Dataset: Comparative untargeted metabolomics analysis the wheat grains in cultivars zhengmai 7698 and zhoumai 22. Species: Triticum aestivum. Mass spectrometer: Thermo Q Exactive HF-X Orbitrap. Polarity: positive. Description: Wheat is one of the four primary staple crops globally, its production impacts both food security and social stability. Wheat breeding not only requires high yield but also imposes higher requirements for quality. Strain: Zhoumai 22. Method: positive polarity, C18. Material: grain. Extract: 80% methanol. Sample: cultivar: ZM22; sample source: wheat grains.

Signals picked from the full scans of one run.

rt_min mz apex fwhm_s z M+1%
9.86 304.5954 9.5e6 7 - -
9.86 723.1597 2.4e7 8 - -
9.86 227.2201 2.1e7 11 - -
9.86 352.2521 1.1e7 8 - -
9.86 300.9650 1.0e7 8 - -
9.86 136.1202 7.2e6 5 - -
9.87 285.2887 2.8e7 11 - -
9.87 282.2237 2.2e7 2 - -
9.87 304.1990 1.8e7 1 - -
9.87 433.2325 1.4e7 6 - -
9.87 632.5274 4.6e6 3 - -
9.88 307.2709 2.2e7 14 - -
9.88 167.1431 2.1e7 8 - -
9.88 241.2720 8.1e6 9 - -
9.88 873.5419 5.7e6 6 - -
9.88 283.2587 1.9e7 11 - -
9.88 928.7751 8.8e6 7 - -
9.88 302.8494 8.0e6 10 - -
9.88 424.8974 4.6e6 4 - -
9.89 282.0312 1.2e7 5 - -
9.89 303.9832 1.0e7 4 - -
9.89 461.2036 9.4e6 9 - -
9.89 349.2113 8.4e6 4 - -
9.89 467.2770 7.1e6 4 - -
9.89 304.5344 5.7e6 3 - -
9.89 633.1501 8.7e6 6 - -
9.89 502.2900 6.4e6 7 - -
9.89 157.1417 6.1e6 9 - -
9.89 485.2867 5.7e6 6 - -
9.89 380.2855 5.6e6 4 - -
9.90 305.2315 8.7e6 4 - -
9.90 178.1671 4.9e6 4 - -
9.90 282.2296 2.2e7 4 - -
9.90 467.3136 2.0e7 5 - -
9.90 241.2356 1.7e7 11 - -
9.90 282.2020 1.5e7 5 - -
9.90 136.1202 8.7e6 3 - -
9.90 304.5863 8.3e6 7 - -
9.90 362.9263 6.7e6 6 - -
9.91 648.5063 1.6e7 6 - -
